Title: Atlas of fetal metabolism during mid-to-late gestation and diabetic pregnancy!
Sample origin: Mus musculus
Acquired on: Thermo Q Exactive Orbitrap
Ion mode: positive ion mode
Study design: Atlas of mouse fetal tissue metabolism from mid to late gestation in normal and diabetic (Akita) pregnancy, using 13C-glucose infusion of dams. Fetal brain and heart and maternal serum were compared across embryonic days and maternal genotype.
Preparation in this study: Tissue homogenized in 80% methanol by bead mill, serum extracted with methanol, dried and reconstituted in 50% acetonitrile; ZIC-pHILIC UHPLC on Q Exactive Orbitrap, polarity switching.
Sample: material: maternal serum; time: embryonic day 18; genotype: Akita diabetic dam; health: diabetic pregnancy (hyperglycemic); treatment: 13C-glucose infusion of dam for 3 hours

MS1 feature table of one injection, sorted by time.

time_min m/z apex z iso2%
15.81 178.968 9.5e3 - -
15.81 212.070 7.5e3 - -
15.81 252.048 7.0e3 - -
15.81 375.902 5.5e3 - -
15.81 208.154 5.5e3 - -
15.81 462.881 5.3e3 - -
15.81 202.918 5.1e3 - -
15.81 131.106 4.4e3 - -
15.81 139.075 4.3e3 - -
15.81 437.895 4.3e3 - -
15.81 193.143 4.2e3 - -
15.87 340.915 2.7e4 - -
15.87 242.906 9.3e3 - -
15.87 266.914 7.8e3 - -
15.87 183.101 7.6e3 - -
15.87 188.027 6.9e3 - -
15.87 169.086 5.7e3 - -
15.87 419.891 5.5e3 - -
15.87 335.156 5.4e3 - -
15.87 122.096 4.6e3 - -
15.93 195.982 3.0e4 - -
15.93 384.904 1.2e4 - -
15.93 458.884 9.8e3 - -
15.93 218.042 9.2e3 - -
15.93 258.979 7.9e3 - -
15.93 160.901 7.3e3 - -
15.93 240.918 5.5e3 - -
15.93 287.221 4.3e3 - -
15.98 250.050 7.9e4 - -
15.98 213.094 1.7e4 - -
15.98 159.995 1.2e4 - -
15.98 440.875 8.4e3 - -
15.98 164.920 6.7e3 - -
15.98 522.821 5.4e3 - -
15.98 188.941 5.0e3 - -
15.98 158.165 4.7e3 - -
16.05 144.927 1.3e5 - -
16.05 164.930 8.1e4 - -
16.05 212.175 2.7e4 - -
16.05 422.863 1.9e4 - -
16.05 120.024 1.3e4 - -
16.05 524.856 1.2e4 - -
16.05 180.904 1.1e4 - -
16.05 146.925 1.0e4 - -
16.05 462.856 9.6e3 - -
16.05 222.946 8.8e3 - -
16.05 544.802 7.4e3 - -
16.05 278.927 5.6e3 - -
16.05 202.933 4.6e3 - -
16.10 184.920 5.7e4 - -
16.10 218.948 3.4e4 - -
16.10 186.944 3.0e4 - -
16.10 226.936 2.4e4 - -
16.10 362.896 2.3e4 - -
16.10 406.886 2.1e4 - -
16.10 340.040 1.5e4 - -
16.10 262.937 1.3e4 - -
16.10 328.909 1.2e4 - -
16.10 117.070 1.0e4 - -
16.10 528.827 9.8e3 - -
16.10 306.927 8.9e3 - -
16.10 384.879 7.5e3 - -
16.10 608.838 6.9e3 - -
16.10 490.868 6.8e3 - -
16.10 246.922 6.8e3 - -
16.10 225.967 6.8e3 - -
16.10 228.909 5.4e3 - -
16.10 300.909 5.2e3 - -
16.10 150.120 5.2e3 - -
16.10 400.855 5.1e3 - -
16.16 186.911 3.3e4 - -
16.16 226.904 3.3e4 - -
16.16 250.891 3.0e4 - -
16.16 266.896 2.0e4 - -
16.16 292.907 1.8e4 - -
16.16 334.873 1.6e4 - -
16.16 362.022 1.4e4 - -
16.16 204.922 1.4e4 - -
16.16 402.014 1.2e4 - -
16.16 284.919 1.1e4 - -
16.16 396.873 1.0e4 - -
16.16 358.879 9.6e3 - -
16.16 398.872 9.5e3 - -
16.16 270.893 8.8e3 - -
16.16 310.911 8.6e3 - -
16.16 424.022 8.2e3 - -
16.16 248.911 7.5e3 - -
16.22 290.883 1.4e4 - -
16.22 145.018 1.3e4 - -
16.22 163.029 1.0e4 - -
16.22 542.855 8.6e3 - -
16.22 464.844 7.7e3 - -
16.22 166.046 6.9e3 - -
16.22 612.810 6.0e3 - -
16.22 294.922 5.2e3 - -
16.27 444.849 1.3e4 - -
16.27 462.145 8.8e3 - -
16.27 121.019 8.6e3 - -
16.27 506.848 8.1e3 - -
16.33 142.005 3.1e4 - -
16.33 123.055 1.3e4 - -
16.33 122.060 9.3e3 - -
16.33 95.061 6.2e3 - -
16.44 128.914 1.8e5 - -
16.55 168.937 2.2e5 - -
16.55 128.973 1.5e5 - -
16.55 168.935 8.5e4 - -
16.55 212.032 8.0e4 - -
16.55 256.058 7.4e4 - -
16.55 168.976 7.1e4 - -
16.55 168.914 4.7e4 - -
16.55 180.963 4.4e4 - -
16.55 88.978 1.8e4 - -
16.60 168.968 3.6e5 - -
16.60 168.889 2.4e5 - -
16.60 128.965 2.1e5 - -
16.60 128.961 2.0e5 - -
16.60 234.955 1.7e5 - -
16.60 926.783 1.6e5 - -
16.60 128.943 1.6e5 - -
16.60 696.818 1.4e5 - -
16.60 296.971 1.1e5 - -
16.60 128.941 1.1e5 - -
16.60 979.764 1.0e5 - -
16.60 398.884 9.6e4 - -
16.60 780.799 9.3e4 - -
16.60 484.894 9.0e4 - -
16.60 104.008 8.4e4 - -
16.60 274.957 8.2e4 - -
16.60 296.934 8.0e4 - -
16.60 580.365 7.9e4 2 -
16.60 206.943 6.8e4 - -
16.60 915.792 6.7e4 - -
16.60 318.958 6.7e4 - -
16.60 843.302 6.4e4 - -
16.60 296.785 6.3e4 - -
16.60 318.918 5.9e4 - -
16.60 274.983 4.6e4 - -
16.60 250.932 4.5e4 - -
16.60 86.536 4.3e4 - -
16.60 212.968 3.9e4 - -
16.60 166.974 3.4e4 - -
16.66 579.863 3.9e5 1 -
16.66 614.809 3.9e5 - -
16.66 822.791 3.7e5 1 -
16.66 643.836 3.3e5 - -
16.66 698.791 3.3e5 - -
16.66 601.845 3.2e5 - -
16.66 559.854 3.0e5 - -
16.66 906.774 3.0e5 1 -
16.66 727.818 2.9e5 - -
16.66 747.827 2.9e5 1 -
16.66 147.998 2.8e5 - -
16.66 685.827 2.6e5 - -
16.66 769.809 2.6e5 1 -
16.66 789.818 2.5e5 - -
16.66 636.791 2.4e5 - -
16.66 517.863 2.2e5 - -
16.66 211.951 2.1e5 - -
16.66 842.800 2.1e5 - -
16.66 537.872 2.1e5 - -
16.66 760.791 2.0e5 - -
16.66 811.800 1.9e5 1 -
16.66 895.783 1.8e5 - -
16.66 528.854 1.6e5 - -
16.66 937.773 1.6e5 - -
16.66 782.773 1.5e5 - -
16.66 506.872 1.5e5 - -
16.66 853.792 1.5e5 - -
16.66 720.772 1.4e5 - -
16.66 831.810 1.3e5 - -
16.66 612.837 1.3e5 - -
16.66 314.902 1.3e5 - -
16.66 70.316 1.3e5 - -
16.66 186.956 1.2e5 - -
16.66 675.338 1.1e5 2 -
16.66 658.772 1.1e5 - -
16.66 633.347 1.1e5 - -
16.66 190.953 1.1e5 - -
16.66 622.356 1.1e5 2 -
16.66 873.801 1.1e5 - -
16.66 844.773 1.0e5 - -
16.66 79.647 1.0e5 - -
16.66 591.356 1.0e5 - -
16.66 497.854 9.6e4 - -
16.66 706.338 9.5e4 2 -
16.66 759.319 9.1e4 - -
16.66 990.756 9.0e4 - -
16.66 475.872 8.9e4 - -
16.66 581.836 8.8e4 - -
16.66 686.328 8.6e4 - -
16.66 717.328 8.5e4 - -
16.66 209.972 8.5e4 - -
16.66 592.800 8.3e4 - -
16.66 77.205 8.2e4 - -
16.66 928.754 8.1e4 - -
16.66 140.971 7.7e4 - -
16.66 804.754 7.3e4 - -
16.66 801.311 7.2e4 - -
16.66 748.328 6.8e4 2 -
